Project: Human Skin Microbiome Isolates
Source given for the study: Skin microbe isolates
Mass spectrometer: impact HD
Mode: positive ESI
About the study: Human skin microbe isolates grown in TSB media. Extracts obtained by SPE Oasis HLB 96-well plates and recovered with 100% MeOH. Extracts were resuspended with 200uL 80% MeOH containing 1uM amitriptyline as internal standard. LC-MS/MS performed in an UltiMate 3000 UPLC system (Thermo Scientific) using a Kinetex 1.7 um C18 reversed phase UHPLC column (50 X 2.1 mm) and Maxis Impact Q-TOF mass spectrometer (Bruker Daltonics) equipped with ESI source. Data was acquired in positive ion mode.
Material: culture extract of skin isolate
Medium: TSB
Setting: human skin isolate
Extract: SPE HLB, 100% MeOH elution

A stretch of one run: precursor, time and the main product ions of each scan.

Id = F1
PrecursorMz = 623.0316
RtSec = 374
# M/Z	Relative (%)
623.0313	91
558.0145	32
540.0038	100
477.9850	36
475.9900	24
455.9827	18
415.9669	14
413.9709	15
393.9626	26
331.9433	12

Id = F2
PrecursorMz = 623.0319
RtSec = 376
# M/Z	Relative (%)
623.0323	94
558.0149	35
540.0037	100
477.9861	38
475.9894	21
455.9829	22
415.9660	13
413.9695	15
393.9634	27
331.9435	14

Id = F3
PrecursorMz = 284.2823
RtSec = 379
# M/Z	Relative (%)
284.2830	100
139.0885	4
121.0768	4
116.0793	4
102.0630	6
93.0408	4
88.0460	15

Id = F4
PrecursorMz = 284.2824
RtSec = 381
# M/Z	Relative (%)
284.2812	100
228.2167	5
116.0797	6
102.0633	12
95.0566	6
93.0392	4
88.0476	8
83.0535	6

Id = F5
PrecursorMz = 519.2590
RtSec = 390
# M/Z	Relative (%)
519.2588	100
517.3676	3
242.8407	2
184.8690	4
104.9648	3

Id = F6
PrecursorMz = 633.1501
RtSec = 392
# M/Z	Relative (%)
633.1497	100
361.0167	2
357.0636	2
286.9915	3
266.8776	2
228.9699	3
226.0318	2
223.0482	2
214.9517	6

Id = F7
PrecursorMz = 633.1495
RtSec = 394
# M/Z	Relative (%)
633.1503	100
357.0570	4
356.0620	3
355.0601	2
299.0453	2
286.9935	3
285.9984	2
226.0286	2
223.0443	2
172.9579	1

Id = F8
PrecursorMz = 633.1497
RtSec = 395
# M/Z	Relative (%)
633.1487	100
357.0620	5
330.2336	6
329.2348	23
301.0483	3
284.9981	4
225.0247	3
223.0468	6
214.9491	4
184.8694	3

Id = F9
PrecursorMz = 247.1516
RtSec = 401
# M/Z	Relative (%)
189.0920	4
165.0910	15
154.0491	3
149.0677	4
148.0638	26
125.0620	9
124.0611	100
120.0544	5
107.0324	8
83.0294	3

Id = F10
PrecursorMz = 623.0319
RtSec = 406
# M/Z	Relative (%)
623.0328	87
558.0140	30
540.0034	100
477.9837	34
475.9883	21
455.9822	20
415.9648	13
413.9697	15
393.9641	27
331.9434	13

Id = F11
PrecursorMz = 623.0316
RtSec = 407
# M/Z	Relative (%)
623.0310	100
558.0154	34
541.0050	10
540.0029	93
477.9869	33
475.9901	22
455.9820	21
415.9667	15
413.9705	13
393.9648	21

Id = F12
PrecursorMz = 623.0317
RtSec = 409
# M/Z	Relative (%)
623.0319	93
558.0150	34
541.0078	13
540.0038	100
477.9847	37
475.9913	23
455.9839	17
415.9668	14
413.9706	15
393.9633	22

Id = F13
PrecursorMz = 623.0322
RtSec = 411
# M/Z	Relative (%)
623.0315	93
558.0157	29
540.0040	100
477.9850	34
475.9879	25
455.9835	20
415.9672	16
413.9713	15
393.9626	21
331.9442	13

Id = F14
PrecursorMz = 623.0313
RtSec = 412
# M/Z	Relative (%)
623.0314	83
558.0154	35
540.0049	100
477.9852	36
475.9886	24
455.9843	20
413.9715	17
393.9619	25
351.9511	12
331.9449	13

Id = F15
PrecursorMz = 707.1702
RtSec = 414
# M/Z	Relative (%)
707.1707	100
663.4557	3
607.3956	4
551.3312	5
495.2621	3
361.0212	2
357.0587	2
356.0614	2
240.9519	2
228.9659	2

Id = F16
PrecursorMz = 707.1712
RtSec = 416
# M/Z	Relative (%)
707.1709	100
663.4586	2
607.3909	4
551.3319	4
495.2625	3
439.1980	2
357.0625	2
223.0461	2
214.9512	3
184.8701	4

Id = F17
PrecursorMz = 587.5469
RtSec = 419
# M/Z	Relative (%)
587.5471	100
585.5281	4
521.2675	4
520.2625	19
519.2574	46
366.8089	2
240.9478	3
214.9500	3
184.8690	7
104.9637	4

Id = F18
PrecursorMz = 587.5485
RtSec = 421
# M/Z	Relative (%)
587.5463	100
585.4408	1
521.2603	2
520.2584	10
519.2596	33
240.9506	2
226.8595	1
214.9474	2
200.9351	3
184.8683	4

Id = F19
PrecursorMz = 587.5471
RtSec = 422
# M/Z	Relative (%)
587.5477	100
585.5355	2
585.4440	2
520.2593	12
519.2573	34
240.9524	2
226.8578	1
184.8708	3
172.9564	2
104.9632	2

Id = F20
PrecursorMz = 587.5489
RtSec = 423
# M/Z	Relative (%)
587.5486	100
585.4271	3
558.0211	1
521.2629	1
520.2621	9
519.2587	31
346.7812	2
214.9486	1
184.8710	3
104.9630	2

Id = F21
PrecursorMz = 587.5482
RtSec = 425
# M/Z	Relative (%)
587.5469	100
585.4767	1
585.4340	2
521.2643	3
520.2626	7
519.2585	25
284.8032	1
186.9772	1
184.8694	3
104.9645	2

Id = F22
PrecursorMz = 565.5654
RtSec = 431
# M/Z	Relative (%)
327.3252	20
311.3044	35
310.3007	95
309.3154	13
299.2917	14
283.2699	26
282.2672	100
281.2819	14
184.8705	13
172.9593	11

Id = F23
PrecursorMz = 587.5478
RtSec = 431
# M/Z	Relative (%)
587.5476	100
585.4811	1
585.4351	1
521.2609	1
520.2621	4
519.2590	11
186.9750	1
184.8691	1
104.9631	1

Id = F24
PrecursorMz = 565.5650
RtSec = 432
# M/Z	Relative (%)
563.3862	7
327.3286	15
311.3001	21
310.2987	100
309.3170	16
299.2955	10
283.2696	18
282.2662	97
281.2800	15
184.8687	17

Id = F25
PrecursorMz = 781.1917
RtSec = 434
# M/Z	Relative (%)
781.1887	100
778.5196	2
587.5518	3
357.0549	3
346.7761	2
301.0499	3
226.9334	2
158.9425	2
124.0592	2
116.1148	4

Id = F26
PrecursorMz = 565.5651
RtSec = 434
# M/Z	Relative (%)
327.3263	27
312.3134	10
311.3040	29
310.2996	90
309.3142	12
299.2933	19
283.2697	21
282.2664	100
281.2820	16
184.8681	15

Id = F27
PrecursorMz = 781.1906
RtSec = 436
# M/Z	Relative (%)
781.1894	100
587.5474	2
357.0613	2
356.0628	3
355.0640	2
240.9497	2
214.9489	2
184.8692	2
116.1166	5
104.9645	2

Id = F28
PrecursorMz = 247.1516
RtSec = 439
# M/Z	Relative (%)
189.0936	4
184.8679	2
165.0909	10
148.0633	23
125.0641	5
124.0610	100
107.0326	5
83.0278	5

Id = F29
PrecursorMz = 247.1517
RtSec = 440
# M/Z	Relative (%)
165.0919	15
149.0645	4
148.0634	33
125.0618	6
124.0611	100
107.0340	8
83.0300	5

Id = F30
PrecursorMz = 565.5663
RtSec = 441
# M/Z	Relative (%)
563.3762	10
327.3267	20
311.3058	20
310.3003	100
309.3153	14
299.2959	12
283.2674	20
282.2659	96
281.2827	17
184.8690	13

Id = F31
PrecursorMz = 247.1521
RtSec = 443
# M/Z	Relative (%)
189.0939	2
165.0924	16
148.0635	29
125.0636	8
124.0608	100
107.0322	14
83.0309	5

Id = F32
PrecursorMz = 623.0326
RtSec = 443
# M/Z	Relative (%)
623.0300	100
558.0137	26
540.0036	99
477.9855	36
475.9910	23
455.9834	17
415.9696	15
413.9716	13
393.9627	24
331.9402	12

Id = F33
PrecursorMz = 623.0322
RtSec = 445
# M/Z	Relative (%)
623.0323	96
558.0168	27
540.0032	100
477.9835	37
475.9887	17
455.9809	23
415.9670	13
413.9691	17
393.9598	25
331.9418	18

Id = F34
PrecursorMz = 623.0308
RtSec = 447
# M/Z	Relative (%)
623.0325	100
558.0128	34
540.0046	94
477.9865	39
475.9885	21
455.9846	21
415.9634	14
413.9689	16
393.9666	22
351.9525	15

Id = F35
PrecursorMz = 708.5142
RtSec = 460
# M/Z	Relative (%)
664.4575	24
663.4487	70
608.3936	24
607.3910	73
552.3334	22
551.3264	100
496.2631	29
495.2635	84
439.1990	18
172.9582	21

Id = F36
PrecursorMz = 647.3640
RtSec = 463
# M/Z	Relative (%)
647.3640	100
519.2602	1
240.9508	1
226.9332	2
214.9507	2
184.8687	2
172.9602	4
158.9410	4
132.9639	2
104.9626	5

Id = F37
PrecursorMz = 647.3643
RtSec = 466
# M/Z	Relative (%)
647.3647	100
645.4774	1
240.9516	1
226.9325	1
186.9765	1
184.8704	1
172.9575	1
158.9430	1
104.9642	1
90.9486	1

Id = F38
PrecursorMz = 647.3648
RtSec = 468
# M/Z	Relative (%)
647.3646	100
645.4494	1
609.4333	2
608.4227	7
519.2568	1
254.9692	2
184.8682	3
172.9620	2
158.9431	2
104.9634	3

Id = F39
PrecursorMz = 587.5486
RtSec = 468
# M/Z	Relative (%)
587.5482	100
585.5465	2
521.2677	4
520.2626	17
519.2574	63
214.9482	2
186.9760	3
172.9604	3
104.9640	3
90.9466	3

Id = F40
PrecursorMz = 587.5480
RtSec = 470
# M/Z	Relative (%)
587.5477	100
585.5294	3
585.4489	2
521.2635	2
520.2608	20
519.2590	53
474.3079	2
214.9507	2
104.9648	2
90.9461	2

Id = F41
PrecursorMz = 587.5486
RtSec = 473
# M/Z	Relative (%)
587.5481	100
585.5366	2
585.4500	4
520.2625	22
519.2575	61
240.9540	2
172.9598	3
158.9411	2
104.9630	4
90.9465	4

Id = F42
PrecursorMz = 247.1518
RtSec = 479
# M/Z	Relative (%)
189.0950	4
166.9862	4
165.0921	6
149.0661	3
148.0637	34
125.0646	7
124.0608	100
107.0324	12

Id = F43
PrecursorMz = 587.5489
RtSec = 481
# M/Z	Relative (%)
587.5493	100
585.5290	2
585.4487	6
521.2675	4
520.2629	20
519.2584	58
186.9784	3
172.9571	4
104.9640	3
90.9484	2

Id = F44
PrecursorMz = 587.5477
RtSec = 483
# M/Z	Relative (%)
587.5483	100
585.4471	7
521.2646	3
520.2625	18
519.2593	56
240.9559	3
184.8679	3
172.9586	4
104.9639	4
90.9469	3

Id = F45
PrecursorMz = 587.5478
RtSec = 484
# M/Z	Relative (%)
587.5463	100
585.5310	4
585.4473	8
521.2641	5
520.2622	21
519.2587	55
240.9525	3
172.9570	3
104.9637	3
90.9461	4

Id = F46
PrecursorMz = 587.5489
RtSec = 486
# M/Z	Relative (%)
587.5492	100
585.5241	4
585.4485	13
521.2635	4
520.2618	19
519.2597	58
172.9598	3
158.9372	2
104.9635	5
90.9470	3

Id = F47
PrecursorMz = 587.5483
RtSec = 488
# M/Z	Relative (%)
587.5485	100
585.5276	6
585.4489	18
521.2598	3
520.2625	14
519.2600	61
186.9738	3
172.9608	3
158.9423	3
104.9642	4

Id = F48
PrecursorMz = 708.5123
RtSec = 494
# M/Z	Relative (%)
665.4592	6
664.4553	35
663.4553	53
608.3914	36
607.3897	76
552.3337	36
551.3261	100
496.2654	26
495.2614	87
439.1990	19

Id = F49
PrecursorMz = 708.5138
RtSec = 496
# M/Z	Relative (%)
664.4564	26
663.4543	60
608.3940	36
607.3913	84
553.3386	9
552.3316	41
551.3276	97
496.2663	42
495.2625	100
439.1992	23

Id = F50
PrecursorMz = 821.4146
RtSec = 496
# M/Z	Relative (%)
688.4473	2
687.4442	13
686.4419	51
685.4371	100

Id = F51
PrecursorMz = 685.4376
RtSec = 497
# M/Z	Relative (%)
685.4371	100

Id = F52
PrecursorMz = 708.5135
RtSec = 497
# M/Z	Relative (%)
664.4587	23
663.4529	50
609.3955	7
608.3936	38
607.3892	79
552.3307	33
551.3263	100
496.2644	25
495.2612	77
439.1981	16

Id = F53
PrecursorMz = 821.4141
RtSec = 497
# M/Z	Relative (%)
688.4406	2
687.4434	12
686.4401	49
685.4365	100

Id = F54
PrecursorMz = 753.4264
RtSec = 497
# M/Z	Relative (%)
687.4454	13
686.4416	55
685.4372	100
88.0813	14

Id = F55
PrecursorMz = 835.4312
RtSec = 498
# M/Z	Relative (%)
688.4416	2
687.4433	14
686.4401	57
685.4384	100
175.0131	2
173.0570	5

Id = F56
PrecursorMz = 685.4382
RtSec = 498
# M/Z	Relative (%)
685.4384	100

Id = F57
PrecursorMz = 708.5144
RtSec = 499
# M/Z	Relative (%)
664.4588	27
663.4555	61
609.4017	10
608.3939	35
607.3931	83
552.3297	41
551.3266	100
496.2672	34
495.2630	99
439.1975	20

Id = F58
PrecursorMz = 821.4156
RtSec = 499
# M/Z	Relative (%)
687.4463	12
686.4410	55
685.4380	100

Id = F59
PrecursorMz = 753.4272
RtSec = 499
# M/Z	Relative (%)
687.4441	12
686.4416	45
685.4384	100
88.0816	12

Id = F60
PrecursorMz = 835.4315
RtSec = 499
# M/Z	Relative (%)
688.4467	2
687.4474	11
686.4403	48
685.4376	100
173.0574	3
